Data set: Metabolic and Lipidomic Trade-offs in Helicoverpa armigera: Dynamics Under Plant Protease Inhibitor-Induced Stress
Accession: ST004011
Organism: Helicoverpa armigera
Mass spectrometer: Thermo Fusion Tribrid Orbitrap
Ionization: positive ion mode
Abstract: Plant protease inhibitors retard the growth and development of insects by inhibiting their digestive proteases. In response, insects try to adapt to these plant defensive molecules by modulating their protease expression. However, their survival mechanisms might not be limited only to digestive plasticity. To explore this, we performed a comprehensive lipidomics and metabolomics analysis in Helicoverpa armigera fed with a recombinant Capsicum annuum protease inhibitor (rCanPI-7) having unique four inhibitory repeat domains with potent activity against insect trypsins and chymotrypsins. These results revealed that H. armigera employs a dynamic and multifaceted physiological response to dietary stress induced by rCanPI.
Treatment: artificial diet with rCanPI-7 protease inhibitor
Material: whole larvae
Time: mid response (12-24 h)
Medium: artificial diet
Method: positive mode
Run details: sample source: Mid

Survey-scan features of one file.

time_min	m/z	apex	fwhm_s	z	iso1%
4.00	368.386	7.3e4	18	1	27
4.00	659.510	6.9e4	24	-	-
4.03	1008.526	1.5e5	15	-	-
4.03	541.332	1.2e5	14	1	36
4.03	536.377	9.7e4	13	-	-
4.03	674.435	5.8e4	31	1	44
4.03	357.298	4.7e4	16	-	-
4.06	414.355	6.8e5	18	1	27
4.06	526.407	4.6e5	14	1	29
4.06	992.552	2.7e5	14	-	-
4.06	614.480	2.3e5	33	1	35
4.06	860.597	6.5e4	13	1	53
4.06	492.366	5.3e4	14	1	37
4.06	554.402	4.5e4	11	1	40
4.09	376.316	3.0e5	20	1	22
4.09	336.324	2.5e5	20	1	26
4.09	286.272	4.3e4	22	-	-
4.12	472.272	2.4e5	13	1	31
4.12	392.290	4.6e4	14	-	-
4.15	570.454	2.8e5	27	1	39
4.15	392.311	6.1e4	20	1	28
4.18	383.313	4.8e4	25	-	-
4.21	526.428	3.3e5	22	1	30
4.24	536.367	1.5e5	18	1	31
4.24	578.475	9.7e4	14	1	36
4.24	461.284	6.2e4	56	-	-
4.24	561.330	6.2e4	13	1	34
4.27	468.306	7.4e4	18	1	24
4.27	505.253	5.0e4	14	-	-
4.30	352.319	6.0e5	16	1	25
4.30	532.351	6.0e5	78	-	-
4.30	374.301	2.5e5	20	1	26
4.33	439.234	1.6e5	16	1	30
4.33	507.222	1.3e5	23	1	27
4.33	464.311	1.1e5	23	1	24
4.33	731.540	7.0e4	14	-	-
4.33	575.208	5.0e4	25	-	-
4.33	498.449	4.9e4	61	-	-
4.33	506.328	4.1e4	14	-	-
4.36	482.402	3.4e5	20	1	29
4.36	355.282	2.3e5	27	1	23
4.36	263.235	1.8e5	29	1	22
4.36	337.272	1.7e5	22	1	30
4.36	732.543	8.3e4	100	-	-
4.36	424.373	7.2e4	11	-	-
4.36	321.277	4.1e4	11	-	-
4.39	380.347	3.7e5	9	1	21
4.39	358.383	6.9e4	14	-	-
4.39	298.272	6.7e4	14	-	-
4.39	696.501	5.9e4	34	-	-
4.39	864.627	5.2e4	11	1	52
4.39	303.266	4.0e4	14	-	-
4.42	533.355	2.0e5	34	1	18
4.42	483.342	6.8e4	14	1	42
4.42	401.338	5.6e4	13	1	33
4.42	701.456	5.5e4	34	-	-
4.42	383.328	5.1e4	14	-	-
4.42	466.327	4.2e4	23	-	-
4.42	495.342	4.1e4	18	-	-
4.45	408.290	3.1e5	16	1	28
4.45	438.376	3.0e5	18	1	25
4.45	344.314	1.7e5	14	-	-
4.45	358.379	1.3e5	16	1	24
4.45	358.355	1.3e5	13	1	22
4.45	366.295	1.1e5	14	1	24
4.45	437.339	4.3e4	13	-	-
4.48	430.272	4.3e4	13	-	-
4.51	623.345	1.4e5	20	1	28
4.51	498.412	1.2e5	14	1	34
4.51	414.392	5.6e4	23	-	-
4.54	377.324	9.8e4	18	1	26
4.57	393.238	3.7e5	27	1	22
4.57	861.544	1.9e5	27	1	50
4.57	394.350	1.3e5	14	1	26
4.60	746.480	3.0e5	14	1	46
4.60	751.435	2.8e5	14	1	49
4.60	767.409	7.9e4	14	1	42
4.60	372.308	6.8e4	22	1	21
4.60	511.314	5.0e4	14	-	-
4.63	333.238	5.7e5	27	1	21
4.63	481.362	1.9e5	11	1	33
4.63	445.251	1.2e5	11	1	19
4.63	846.545	1.0e5	27	1	50
4.66	293.246	9.1e5	14	1	22
4.66	509.275	4.7e5	74	1	21
4.66	356.314	2.2e5	23	1	27
4.66	261.220	1.7e5	14	1	20
4.66	427.300	1.4e5	13	-	-
4.66	423.360	9.7e4	11	-	-
4.66	395.313	4.3e4	13	-	-
4.66	986.594	4.3e4	9	-	-
4.69	834.521	1.5e5	13	-	-
4.69	328.283	1.2e5	36	1	28
4.69	349.212	9.4e4	18	1	25
4.69	575.256	8.0e4	13	1	37
4.72	300.288	5.6e5	13	1	16
4.72	677.398	1.3e5	11	1	43
4.72	328.355	9.5e4	16	1	20
4.72	322.270	5.5e4	11	-	-
4.72	312.360	4.9e4	14	-	-
4.75	314.340	8.2e5	14	1	18
4.75	315.262	1.1e5	11	-	-
4.75	655.417	9.5e4	13	1	57
4.75	594.360	7.3e4	13	-	-
4.75	1083.273	4.3e4	36	-	-
4.78	332.277	6.7e5	14	1	20
4.78	241.178	5.2e5	14	1	15
4.78	355.366	1.8e5	13	1	24
4.78	359.288	1.6e5	13	1	25
4.78	821.513	1.2e5	9	1	55
4.78	335.340	5.6e4	22	-	-
4.78	337.245	5.3e4	11	-	-
4.81	353.207	9.1e5	11	1	20
4.81	301.235	5.1e5	16	1	17
4.81	651.477	2.7e5	9	1	38
4.81	315.240	1.6e5	7	-	-
4.81	346.293	1.3e5	13	1	24
4.81	370.402	5.3e4	16	-	-
4.84	697.393	2.4e5	7	-	-
4.84	1163.694	1.0e5	11	1	64
4.84	699.440	4.1e4	56	-	-
4.87	973.528	3.3e5	9	1	55
4.87	430.386	6.5e4	11	-	-
4.90	681.338	3.1e5	11	1	39
4.90	315.264	8.6e4	14	-	-
4.90	404.325	4.1e4	20	-	-
4.93	968.572	2.2e5	9	1	66
4.93	675.258	1.8e5	11	1	39
4.93	668.344	1.1e5	9	1	50
4.93	688.474	1.0e5	13	1	47
4.93	674.493	9.4e4	15	-	-
4.93	287.220	7.6e4	127	-	-
4.93	815.389	7.3e4	13	-	-
4.93	795.258	5.7e4	11	-	-
4.93	654.361	5.7e4	11	-	-
4.96	747.401	1.0e6	11	1	42
4.96	812.539	8.2e5	24	1	52
4.96	701.470	6.5e5	13	1	47
4.96	657.432	5.6e5	15	1	41
4.96	727.271	3.3e5	13	1	37
4.96	834.521	2.9e5	24	1	39
4.96	836.537	2.3e5	20	1	51
4.96	852.532	1.1e5	20	1	46
4.96	545.308	9.8e4	15	1	34
4.96	575.256	6.4e4	18	-	-
4.96	537.330	6.3e4	15	1	41
4.96	427.387	5.7e4	16	-	-
4.96	515.348	4.6e4	13	-	-
4.96	796.544	4.1e4	15	-	-
4.99	814.555	7.2e5	16	1	51
4.99	504.321	7.0e5	18	1	29
4.99	830.550	3.4e5	38	1	45
4.99	413.335	2.5e5	16	1	25
4.99	450.353	2.3e5	15	1	36
4.99	721.532	1.6e5	16	1	43
4.99	647.447	1.4e5	18	-	-
4.99	631.415	1.3e5	13	1	42
4.99	743.515	1.0e5	16	1	45
4.99	768.477	7.4e4	22	1	36
4.99	674.432	6.8e4	15	-	-
4.99	654.296	6.1e4	13	-	-
4.99	834.610	5.7e4	115	-	-
4.99	794.529	5.4e4	24	-	-
4.99	356.907	4.7e4	84	-	-
4.99	545.338	4.6e4	18	-	-
4.99	772.509	4.2e4	20	-	-
5.02	387.308	6.5e5	15	1	22
5.02	288.920	3.3e5	96	-	-
5.02	422.345	2.9e5	15	1	27
5.02	656.470	2.7e5	22	1	45
5.02	256.262	2.6e5	16	-	-
5.02	828.534	2.1e5	22	1	49
5.02	445.251	1.1e5	15	-	-
5.02	1083.726	9.9e4	9	1	54
5.02	435.317	8.7e4	11	-	-
5.02	770.493	8.4e4	13	1	64
5.02	483.271	7.5e4	13	-	-
5.02	626.459	7.0e4	15	-	-
5.02	492.881	6.8e4	55	-	-
5.02	698.517	6.8e4	22	-	-
5.02	317.204	6.6e4	16	-	-
5.02	339.152	4.8e4	18	-	-
5.02	518.320	4.2e4	31	-	-
5.02	457.299	4.1e4	7	-	-
5.02	717.552	4.1e4	69	-	-
5.05	550.384	1.1e6	15	1	32
5.05	443.274	2.9e5	13	1	29
5.05	380.314	2.1e5	11	1	24
5.05	584.470	2.0e5	103	1	35
5.05	405.319	1.8e5	15	-	-
5.05	638.459	1.7e5	18	1	35
5.05	495.288	1.4e5	11	1	33
5.05	642.491	1.4e5	20	1	51
5.05	622.464	7.9e4	31	-	-
5.05	669.428	6.2e4	15	-	-
5.05	634.873	5.6e4	24	-	-
5.05	609.470	5.2e4	20	-	-
5.09	572.365	3.4e5	15	1	30
5.09	424.277	1.6e5	11	1	34
5.09	542.319	1.3e5	22	-	-
5.09	719.517	9.0e4	20	1	37
5.09	424.894	9.0e4	105	-	-
5.09	650.436	7.9e4	16	1	37
5.09	566.885	6.9e4	51	-	-
5.09	492.264	6.1e4	11	-	-
5.09	284.257	5.3e4	11	-	-
5.09	373.230	5.2e4	15	-	-
5.09	278.891	4.9e4	88	-	-
5.09	741.498	4.7e4	15	-	-
5.09	804.549	4.4e4	20	1	57
5.09	605.438	4.4e4	16	-	-
5.09	703.521	4.2e4	16	-	-
5.09	402.296	4.1e4	9	-	-
5.12	810.524	4.0e5	31	1	47
5.12	544.334	1.5e5	22	-	-
5.12	661.425	1.3e5	27	1	35
5.12	832.506	9.7e4	22	1	45
5.12	651.418	7.6e4	20	1	35
5.12	850.516	6.2e4	18	1	44
5.12	978.622	6.1e4	13	1	49
5.12	653.433	5.8e4	18	1	50
5.12	694.485	5.1e4	27	-	-
5.12	450.376	4.8e4	16	-	-
5.12	269.225	4.2e4	16	-	-
5.15	372.345	7.4e5	16	1	26
5.15	326.303	6.5e5	15	1	25
5.15	540.444	2.3e5	51	1	30
5.15	667.412	8.7e4	22	1	44
5.15	643.415	8.7e4	24	1	33
5.15	394.327	7.5e4	18	-	-
5.15	381.167	7.5e4	26	-	-
5.15	635.423	4.9e4	18	-	-
5.15	484.302	4.3e4	15	-	-
5.18	614.337	4.2e5	11	1	34
5.18	504.304	2.6e5	15	1	22
5.18	348.285	1.6e5	13	1	22
5.18	526.285	1.5e5	13	1	28
5.18	746.558	1.2e5	141	-	-
5.18	328.282	1.1e5	13	-	-
5.18	594.272	7.5e4	13	-	-
5.18	627.420	6.1e4	24	1	46
5.18	750.311	4.5e4	20	-	-
5.21	562.324	1.8e5	11	1	28
5.21	628.496	1.8e5	119	-	-
5.21	682.325	1.0e5	11	1	35
5.21	563.262	5.9e4	15	-	-
5.21	343.220	4.5e4	26	-	-
5.24	454.386	5.9e5	18	1	27
5.24	617.342	4.5e5	11	1	31
5.24	356.350	2.5e5	16	1	24
5.24	624.443	1.1e5	11	1	31
5.24	669.355	9.5e4	11	1	45
5.24	703.536	5.6e4	102	-	-
5.24	623.423	4.5e4	9	-	-
5.24	528.496	4.2e4	27	-	-
5.27	496.418	2.2e5	33	1	31
5.27	386.361	1.3e5	16	1	30
5.27	357.313	4.1e4	13	-	-
5.30	428.314	1.3e5	15	1	33
5.30	676.451	9.6e4	24	1	48
5.33	374.361	8.5e4	24	1	21
5.36	541.364	1.2e6	13	1	33
5.36	411.302	4.8e5	13	1	28
5.36	472.433	2.4e5	15	1	30
5.36	579.320	2.0e5	15	1	37
5.36	452.392	2.0e5	27	1	29
5.36	702.532	1.5e5	126	-	-
5.36	586.422	9.3e4	13	1	42
5.36	790.585	8.0e4	113	-	-
5.36	747.562	4.8e4	139	-	-
5.36	585.401	4.5e4	13	-	-
5.39	658.506	1.7e5	188	-	-
5.39	335.254	1.7e5	24	1	23
5.39	340.355	1.1e5	18	1	20
5.39	416.371	5.8e4	16	-	-
5.42	472.397	1.4e5	18	-	-
5.42	565.311	9.2e4	22	1	43
5.42	508.337	8.3e4	20	1	35
5.42	370.402	4.9e4	13	-	-
5.45	391.339	5.7e4	29	-	-
5.48	419.274	2.1e5	11	1	22
5.48	408.366	1.2e5	26	1	24
5.48	314.303	1.1e5	16	-	-
5.48	435.248	5.6e4	7	-	-
5.51	455.311	1.8e5	13	1	27
5.51	643.289	6.8e4	13	1	41
5.51	666.365	5.3e4	11	-	-
5.54	354.334	4.0e5	22	1	21
5.54	442.386	3.2e5	18	1	25
5.54	376.316	3.2e5	18	1	21
5.54	621.307	1.9e5	13	1	52
5.54	721.425	1.5e5	11	1	31
5.54	681.394	6.0e4	11	1	52
5.57	683.540	3.2e5	9	1	44
5.57	336.324	2.2e5	18	1	23
5.57	716.469	2.1e5	13	1	43
5.57	483.221	1.4e5	16	1	23
5.57	369.238	1.1e5	16	1	23
5.57	638.334	5.8e4	15	-	-
5.57	398.433	5.1e4	18	-	-
5.57	270.277	4.7e4	18	-	-
5.60	450.389	2.1e5	9	1	27
5.60	415.234	1.4e5	26	1	22
5.60	745.510	7.3e4	9	1	46
5.60	551.208	7.2e4	15	-	-
5.63	709.555	2.8e5	13	1	47
5.63	331.282	1.9e5	18	1	20
5.63	468.366	9.0e4	15	1	21
5.63	490.348	6.8e4	15	-	-
5.63	848.561	4.7e4	50	-	-
5.66	505.203	6.7e4	16	-	-
5.66	771.525	5.8e4	9	-	-
5.69	313.272	1.0e6	16	1	21
5.69	295.261	7.9e5	15	1	22
5.69	263.235	5.6e5	15	1	20
5.69	394.329	4.6e5	18	1	21
5.69	281.246	2.6e5	15	1	23
5.69	299.256	2.1e5	15	1	15
5.69	386.324	1.6e5	15	1	20
5.69	357.298	1.3e5	26	1	24
5.69	735.571	1.3e5	11	1	42
5.69	341.303	9.2e4	15	-	-
5.69	330.298	9.0e4	15	-	-
5.69	245.225	8.5e4	24	-	-
5.69	354.298	6.8e4	17	-	-
5.69	509.237	6.7e4	22	-	-
5.69	265.251	4.5e4	22	-	-
5.72	553.326	3.5e5	15	1	35
5.72	539.358	2.9e5	15	1	13
5.72	425.339	1.7e5	15	1	32
5.72	554.438	1.6e5	13	1	34
5.72	546.412	9.9e4	11	-	-
5.72	358.329	9.2e4	11	-	-
5.72	355.261	6.6e4	13	-	-
5.72	369.277	5.4e4	9	-	-
5.72	357.277	5.2e4	11	-	-
5.72	526.480	5.1e4	74	-	-
5.72	411.323	4.3e4	9	-	-
5.75	225.147	2.1e5	13	1	17
5.75	668.506	1.1e5	44	1	34
5.75	373.308	1.1e5	17	1	40
5.75	419.328	1.1e5	11	1	38
5.75	353.339	1.0e5	18	-	-
5.75	515.370	8.0e4	15	-	-
5.75	485.358	6.3e4	15	-	-
5.75	689.489	5.4e4	13	2	56
5.75	409.344	5.2e4	11	-	-
5.75	497.359	4.8e4	15	-	-
5.75	343.261	4.6e4	11	-	-
5.79	467.276	2.1e5	18	1	29
5.79	832.566	1.8e5	46	-	-
5.79	319.188	1.4e5	18	-	-
5.79	445.365	1.3e5	15	1	26
5.79	538.383	1.2e5	17	1	33
5.79	543.329	4.3e4	24	-	-
5.82	641.478	1.0e6	30	1	21
5.82	559.334	2.8e5	17	1	34
5.82	489.258	1.3e5	17	1	30
5.82	834.581	9.9e4	30	1	47
5.82	438.293	7.8e4	18	-	-
5.82	542.402	5.9e4	15	-	-
5.82	804.600	4.7e4	132	1	47
5.85	559.407	2.7e5	17	1	34
5.85	421.251	2.4e5	21	1	25
5.85	723.548	2.0e5	22	1	44
5.85	589.443	1.6e5	39	1	40
5.85	416.311	1.3e5	17	-	-
5.85	455.167	9.6e4	21	-	-
5.85	593.475	8.8e4	35	-	-
5.85	852.532	8.4e4	21	1	40
5.85	719.515	8.4e4	15	-	-
5.85	611.425	8.3e4	26	-	-
5.85	643.415	7.7e4	19	-	-
5.85	770.493	7.6e4	20	1	42
5.85	743.556	7.4e4	9	-	-
5.85	717.540	7.0e4	7	-	-
5.85	1195.977	6.2e4	17	-	-
5.85	634.470	6.2e4	37	-	-
5.85	417.334	5.7e4	28	-	-
5.85	728.469	5.6e4	11	-	-
5.85	645.463	5.2e4	13	-	-
5.85	572.365	4.2e4	11	-	-
5.88	645.430	9.9e5	23	1	41
5.88	629.435	9.4e5	32	1	40
5.88	546.350	3.2e5	15	1	36
5.88	745.530	2.1e5	11	1	43
5.88	544.335	1.3e5	19	1	24
5.88	441.250	1.2e5	24	-	-
5.88	476.407	1.1e5	13	-	-
5.88	542.319	1.1e5	24	-	-
5.88	661.404	1.1e5	18	1	50
5.88	308.293	9.8e4	15	-	-
5.88	333.165	7.6e4	39	-	-
5.88	623.449	7.4e4	18	-	-
5.88	647.446	5.8e4	21	-	-
5.91	273.220	7.2e5	13	1	18
5.91	483.380	6.9e5	13	1	37
5.91	1023.757	3.1e5	11	1	73
5.91	257.225	3.1e5	15	1	20
5.91	295.225	2.6e5	46	1	21
